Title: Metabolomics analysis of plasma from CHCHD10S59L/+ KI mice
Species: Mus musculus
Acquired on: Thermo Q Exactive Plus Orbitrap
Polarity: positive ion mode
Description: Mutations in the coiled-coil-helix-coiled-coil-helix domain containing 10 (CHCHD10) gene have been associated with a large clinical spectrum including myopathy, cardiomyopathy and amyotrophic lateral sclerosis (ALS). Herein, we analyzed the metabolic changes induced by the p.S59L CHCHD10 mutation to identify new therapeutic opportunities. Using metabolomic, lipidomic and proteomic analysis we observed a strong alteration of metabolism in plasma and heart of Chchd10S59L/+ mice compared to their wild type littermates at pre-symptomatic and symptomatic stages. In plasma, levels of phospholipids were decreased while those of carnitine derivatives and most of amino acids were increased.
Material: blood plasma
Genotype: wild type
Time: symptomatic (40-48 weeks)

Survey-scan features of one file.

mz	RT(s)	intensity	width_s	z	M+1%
74.061	734	5.5e5	122	-	-
112.076	735	4.4e5	2	-	-
464.285	736	8.2e5	5	1	5
185.024	736	4.1e5	47	1	10
119.090	736	3.8e5	3	-	-
481.755	736	4.2e5	3	2	44
448.784	736	3.2e5	3	2	46
214.918	737	2.9e5	35	-	-
84.960	738	1.3e6	51	-	-
100.076	738	3.0e5	2	-	-
208.040	738	6.4e5	49	-	-
114.092	741	4.7e5	6	-	-
450.190	742	3.6e5	4	-	-
461.774	742	4.2e5	8	2	60
441.758	742	4.2e5	10	2	49
162.113	743	7.5e5	2	1	9
112.076	743	5.0e5	12	-	-
81.046	743	3.6e5	5	-	-
565.327	743	3.8e5	4	1	31
148.043	746	1.5e6	4	1	6
408.180	746	1.1e6	5	1	21
205.082	746	7.0e5	6	1	7
100.076	746	3.0e5	11	-	-
455.774	747	2.0e6	6	2	55
452.206	747	3.0e5	4	1	21
456.777	748	3.9e5	5	2	29
184.170	749	2.9e5	6	1	12
112.076	749	4.8e5	2	-	-
104.108	749	1.5e6	1	1	6
162.113	749	8.3e5	1	1	7
81.046	749	3.1e5	2	-	-
303.885	749	3.0e5	2	-	-
70.066	750	4.2e5	10	-	-
482.779	750	3.2e5	10	2	62
120.102	750	2.9e5	8	-	-
422.195	751	1.4e6	4	1	23
112.076	752	4.9e5	13	-	-
427.743	755	1.3e6	11	2	54
441.758	755	5.4e5	8	2	48
120.102	756	3.0e5	2	-	-
104.108	757	1.9e6	1	1	5
162.113	757	9.1e5	2	-	-
81.046	757	5.1e5	2	-	-
170.118	757	3.3e5	2	-	-
99.056	757	3.3e5	2	-	-
111.056	757	3.2e5	2	-	-
132.077	757	3.1e5	2	-	-
489.769	757	4.5e5	8	2	61
449.769	757	3.1e5	12	-	-
448.766	759	1.9e6	13	2	56
447.758	759	5.6e5	14	2	52
496.341	759	3.0e5	1	-	-
480.201	759	3.0e5	4	1	25
120.102	761	3.1e5	2	-	-
244.166	762	3.0e5	4	-	-
230.151	762	1.1e6	5	1	11
266.161	763	9.0e5	4	1	12
114.092	763	4.7e5	27	-	-
114.067	763	5.6e5	57	-	-
70.066	765	4.1e5	9	-	-
394.164	766	9.3e5	5	1	18
102.092	768	3.4e5	22	-	-
435.753	769	4.1e5	13	-	-
104.108	770	1.5e6	1	1	5
438.190	770	8.1e5	5	1	18
162.113	770	7.5e5	1	-	-
144.102	770	4.8e5	1	-	-
303.885	770	3.4e5	2	-	-
81.046	770	3.1e5	2	-	-
120.102	771	2.9e5	9	-	-
427.743	771	1.7e6	7	2	52
100.076	771	3.2e5	35	-	-
408.180	772	9.7e5	4	-	-
328.153	772	5.7e5	4	1	15
448.766	774	1.2e6	10	2	53
244.166	775	5.9e5	5	1	12
104.108	776	1.6e6	2	1	5
81.046	776	3.6e5	2	-	-
384.179	777	7.6e5	6	1	18
112.076	777	5.2e5	22	-	-
162.113	777	6.1e5	3	1	6
434.768	777	3.2e5	4	2	52
447.758	780	3.7e5	11	-	-
157.170	784	2.1e6	4	1	10
60.045	785	5.1e5	9	-	-
104.108	785	1.1e6	1	1	5
112.076	786	5.0e5	5	-	-
120.102	786	3.0e5	13	-	-
95.061	788	1.3e6	5	1	6
434.750	790	2.3e6	10	2	53
382.164	792	9.0e5	4	1	16
104.108	792	1.2e6	1	1	5
162.113	792	7.1e5	7	1	8
400.211	793	1.1e6	4	1	15
70.066	793	4.3e5	31	-	-
219.098	794	1.4e6	6	1	9
244.166	794	7.0e5	5	-	-
421.254	794	3.4e5	4	1	10
113.108	794	4.5e5	7	-	-
120.102	794	2.9e5	7	-	-
420.753	794	6.4e5	4	1	13
230.151	796	3.4e5	5	-	-
112.076	798	5.4e5	19	-	-
60.045	799	4.5e5	13	-	-
104.108	800	7.8e5	1	-	-
70.066	800	3.8e5	8	-	-
111.075	801	4.1e5	2	-	-
120.102	802	3.1e5	11	-	-
114.092	803	4.9e5	56	-	-
413.745	804	7.4e5	4	2	50
95.061	804	3.4e5	12	-	-
461.756	804	3.2e5	5	2	59
157.074	804	3.2e5	10	-	-
157.080	806	2.0e6	11	-	-
178.059	806	2.9e5	11	-	-
61.041	806	6.7e5	151	-	-
111.075	806	6.7e5	7	-	-
370.164	806	5.0e5	5	1	18
104.108	807	8.3e5	4	1	8
162.113	807	4.1e5	5	1	8
100.076	808	3.5e5	40	-	-
120.102	808	2.9e5	3	-	-
354.013	809	3.6e5	5	-	-
111.075	809	5.4e5	2	-	-
144.983	809	3.3e5	11	-	-
112.076	810	5.2e5	1	-	-
265.192	811	5.5e5	7	-	-
111.075	811	4.7e5	3	-	-
368.148	812	8.7e5	5	-	-
372.143	812	6.5e5	5	1	15
151.116	812	3.5e5	319	-	-
122.097	813	1.8e6	447	-	-
72.082	813	6.3e5	94	-	-
74.061	813	4.9e5	4	-	-
70.066	813	9.0e5	6	1	5
149.024	814	3.7e5	160	1	15
158.093	814	1.7e6	4	1	7
176.117	814	1.3e6	4	-	-
130.098	814	1.0e6	4	1	9
253.097	814	4.7e5	3	-	-
292.199	814	4.6e5	2	-	-
197.101	814	3.6e5	4	1	9
349.231	814	3.0e5	2	-	-
102.092	815	3.7e5	45	1	7
523.131	816	5.0e5	4	1	20
314.137	816	4.8e5	4	1	16
114.067	816	3.4e5	13	-	-
104.108	817	1.2e6	2	-	-
162.113	817	6.4e5	2	-	-
70.066	817	5.3e5	1	-	-
81.046	817	3.5e5	2	-	-
235.093	818	6.5e5	7	-	-
353.011	818	4.6e5	7	-	-
697.031	818	3.4e5	6	-	-
112.076	818	5.0e5	5	-	-
70.066	818	4.4e5	30	-	-
384.179	819	6.1e5	3	1	18
428.169	819	3.3e5	4	1	19
386.232	822	3.1e5	4	-	-
60.045	823	4.9e5	28	-	-
112.076	823	5.3e5	34	-	-
104.108	824	7.1e5	2	1	6
114.092	825	4.8e5	29	-	-
120.102	826	2.9e5	19	-	-
358.127	828	5.4e5	4	1	15
356.148	833	3.5e5	6	-	-
100.076	836	3.3e5	26	-	-
104.108	838	9.9e5	2	1	5
162.113	838	4.0e5	3	-	-
102.092	843	3.6e5	17	-	-
60.045	844	4.6e5	13	-	-
147.113	848	8.7e5	18	-	-
104.108	849	7.1e5	2	-	-
102.092	852	3.5e5	18	1	8
133.098	856	1.8e6	6	-	-
332.040	856	5.6e5	6	1	12
115.087	856	5.2e5	6	-	-
70.066	856	7.9e5	15	1	6
274.140	856	5.1e5	5	1	14
104.108	863	6.4e5	3	-	-
60.045	863	4.5e5	15	-	-
573.313	864	4.1e5	9	2	46
572.811	865	6.5e5	9	-	-
125.987	866	3.3e5	49	-	-
60.045	867	4.0e5	9	-	-
120.102	871	3.0e5	21	-	-
240.100	872	1.2e6	5	1	10
100.076	873	3.2e5	28	-	-
203.140	875	5.3e5	4	1	12
295.151	875	4.0e5	6	1	15
156.077	875	7.5e5	8	-	-
110.072	875	3.7e5	8	-	-
175.119	875	4.2e5	8	-	-
131.090	876	1.3e6	7	1	8
129.103	877	7.0e5	6	-	-
112.076	877	5.4e5	22	-	-
112.076	878	5.3e5	1	-	-
102.092	878	3.7e5	18	1	7
256.095	880	1.0e6	5	-	-
559.798	880	3.1e5	8	1	9
496.341	880	5.0e5	2	1	23
558.796	881	1.3e6	11	2	63
112.076	886	5.5e5	104	-	-
102.092	887	3.4e5	39	-	-
60.045	892	4.9e5	22	-	-
149.024	896	3.3e5	69	-	-
60.045	898	4.1e5	3	-	-
309.167	898	6.7e5	11	-	-
191.139	900	1.2e6	5	1	9
124.087	901	2.2e6	17	-	-
171.096	901	6.9e5	14	-	-
204.154	901	4.8e5	5	-	-
362.233	902	3.2e5	4	2	48
60.045	909	4.6e5	23	-	-
184.170	910	4.2e5	6	1	14
100.076	912	3.5e5	48	-	-
74.061	912	5.5e5	174	-	-
114.092	912	5.1e5	131	-	-
496.341	914	3.6e5	1	1	23
120.102	919	2.9e5	13	-	-
70.066	921	4.1e5	31	-	-
102.092	924	3.8e5	16	1	6
102.056	929	8.1e5	33	1	6
530.764	932	4.3e5	7	2	51
178.091	934	4.2e5	24	1	16
276.005	935	3.2e5	44	-	-
235.093	936	3.3e5	87	-	-
124.087	937	4.1e5	44	-	-
149.024	937	3.3e5	50	-	-
70.066	945	3.6e5	2	-	-
120.102	946	3.1e5	22	-	-
102.092	946	3.6e5	20	-	-
72.082	948	7.4e5	164	-	-
120.102	949	3.0e5	3	-	-
70.066	955	4.0e5	36	1	6
227.114	956	5.2e5	5	1	10
86.061	960	6.0e5	263	-	-
100.076	960	3.6e5	51	-	-
188.176	961	7.2e5	5	1	11
120.102	964	2.9e5	5	-	-
60.045	968	5.3e5	26	-	-
383.736	980	4.0e5	4	2	40
376.728	980	4.1e5	5	2	38
102.092	980	3.5e5	22	-	-
158.154	983	4.8e5	439	-	-
149.024	984	3.4e5	62	-	-
136.112	984	3.2e5	283	-	-
61.041	984	6.2e5	110	-	-
60.045	984	5.0e5	5	-	-
83.061	984	1.1e6	74	1	6
98.985	984	3.4e5	3	-	-
184.074	985	6.4e5	5	-	-
280.093	985	2.0e6	5	1	11
125.000	985	5.2e5	5	-	-
151.097	985	3.5e5	38	-	-
259.109	985	5.4e5	5	-	-
120.102	985	3.1e5	28	-	-
336.088	986	1.8e6	6	-	-
296.067	986	8.7e5	5	1	11
537.196	986	5.0e5	3	1	23
744.207	986	8.6e5	4	-	-
124.087	986	3.1e5	26	-	-
61.041	987	5.8e5	2	-	-
102.092	987	4.0e5	28	-	-
195.123	987	3.3e5	458	-	-
114.092	988	5.1e5	67	-	-
60.045	988	4.3e5	5	-	-
154.134	988	1.2e6	5	-	-
61.041	988	5.4e5	1	-	-
74.061	988	4.9e5	2	-	-
161.129	992	3.5e5	6	1	10
112.076	992	5.5e5	69	-	-
344.168	1002	8.2e5	6	-	-
343.667	1003	2.1e6	7	1	7
102.092	1013	3.3e5	8	1	8
104.071	1015	2.9e5	12	-	-
102.092	1018	3.1e5	2	-	-
175.145	1019	1.7e6	6	1	8
149.024	1024	3.2e5	29	-	-
104.108	1024	6.8e5	3	-	-
102.092	1026	3.3e5	12	-	-
184.074	1027	1.1e6	11	-	-
104.108	1031	6.2e5	3	1	4
74.061	1032	5.4e5	76	-	-
61.041	1034	6.1e5	74	-	-
368.233	1041	3.5e5	4	2	43
60.045	1042	5.2e5	69	-	-
494.813	1043	4.1e5	1	1	17
471.797	1043	3.7e5	1	-	-
223.989	1048	2.3e6	1	-	-
186.957	1048	2.2e6	1	-	-
494.813	1048	2.1e6	1	-	-
184.986	1048	2.0e6	1	-	-
139.988	1048	1.9e6	1	-	-
128.951	1048	1.8e6	1	-	-
158.962	1048	1.6e6	1	-	-
471.797	1048	1.4e6	1	1	15
470.813	1048	1.4e6	1	1	12
116.082	1048	1.2e6	1	-	-
325.249	1048	1.2e6	1	1	22
200.973	1048	1.1e6	1	-	-
258.111	1048	1.0e6	1	-	-
301.889	1048	9.4e5	1	-	-
299.890	1048	8.7e5	1	-	-
280.869	1048	7.7e5	1	-	-
143.959	1048	7.6e5	1	-	-
199.988	1048	7.4e5	1	-	-
182.986	1048	7.4e5	1	-	-
141.984	1048	6.9e5	1	-	-
144.102	1048	6.7e5	4	-	-
306.893	1048	6.5e5	1	-	-
490.819	1048	6.4e5	1	-	-
182.962	1048	6.2e5	1	-	-
201.009	1048	6.1e5	1	-	-
116.972	1048	5.9e5	1	-	-
97.040	1048	5.7e5	4	-	-
81.046	1048	5.7e5	4	-	-
140.962	1048	5.5e5	1	-	-
141.959	1048	5.3e5	1	-	-
114.067	1048	5.1e5	5	-	-
125.987	1048	4.9e5	150	-	-
161.970	1048	4.8e5	1	-	-
74.072	1048	4.6e5	1	-	-
275.890	1048	4.4e5	1	-	-
492.818	1048	4.1e5	1	-	-
69.046	1048	3.7e5	6	-	-
196.145	1048	3.6e5	1	-	-
99.056	1048	3.6e5	1	-	-
291.013	1048	3.5e5	1	-	-
130.967	1048	3.4e5	1	-	-
143.082	1048	3.2e5	4	-	-
165.983	1048	3.1e5	1	-	-
469.802	1048	3.1e5	1	-	-
145.109	1048	3.0e5	1	-	-
204.124	1048	3.0e5	1	-	-
178.991	1048	3.0e5	1	-	-
113.072	1048	2.9e5	5	-	-
494.813	1049	1.6e6	3	1	19
471.797	1049	1.2e6	3	-	-
169.978	1049	1.1e6	3	-	-
162.113	1049	1.1e6	3	-	-
470.813	1049	1.0e6	3	-	-
113.964	1049	7.9e5	3	-	-
453.786	1049	7.6e5	2	-	-
299.890	1049	6.3e5	3	-	-
490.819	1049	5.2e5	1	-	-
488.824	1049	4.8e5	3	-	-
227.983	1049	4.3e5	3	-	-
512.824	1049	4.1e5	3	-	-
154.991	1049	3.9e5	3	-	-
304.887	1049	3.2e5	1	-	-
489.808	1049	3.1e5	3	-	-
140.952	1049	3.0e5	1	-	-
492.818	1049	3.0e5	3	-	-
325.250	1049	7.1e5	3	1	20
226.013	1049	3.0e5	3	-	-
184.986	1051	2.0e6	2	1	5
139.988	1051	1.6e6	1	1	5
170.118	1051	7.6e5	3	-	-
181.989	1051	5.3e5	3	-	-
140.996	1051	5.2e5	3	-	-
496.341	1051	4.7e5	1	1	27
306.893	1051	4.5e5	1	-	-
132.077	1051	4.0e5	2	-	-
111.056	1051	3.8e5	5	-	-
140.962	1051	3.4e5	2	-	-
116.972	1051	5.5e5	1	-	-
102.092	1052	3.4e5	23	-	-
114.092	1054	4.6e5	10	-	-
361.225	1054	5.3e5	3	2	37
496.341	1056	5.0e5	2	-	-
496.341	1057	1.0e6	1	1	27
72.082	1057	5.1e5	87	-	-
520.341	1057	3.9e5	2	-	-
303.885	1059	2.9e5	1	-	-
241.130	1061	1.4e6	2	1	11
61.041	1065	4.2e5	3	-	-
246.182	1065	3.7e5	2	1	13
74.061	1067	3.2e5	1	-	-
303.885	1068	3.2e5	3	-	-
74.061	1068	3.2e5	2	-	-
83.061	1069	4.7e5	2	-	-
242.643	1069	3.0e5	3	2	25
315.635	1070	3.9e5	3	2	29
74.061	1070	3.3e5	2	-	-
146.166	1070	3.4e5	2	-	-
84.960	1072	5.4e5	16	-	-
439.680	1072	5.2e5	4	2	39
74.061	1072	3.7e5	3	-	-
125.987	1072	8.1e5	9	1	6
132.066	1072	3.0e5	3	-	-
83.061	1072	3.9e5	35	-	-
167.013	1073	8.0e5	15	-	-
179.129	1074	3.0e5	2	2	18
355.012	1075	3.7e5	17	1	13
74.061	1076	4.2e5	3	-	-
119.090	1077	8.4e5	42	-	-
125.987	1077	5.5e5	11	-	-
72.082	1077	3.5e5	5	-	-
60.045	1078	5.6e5	13	-	-
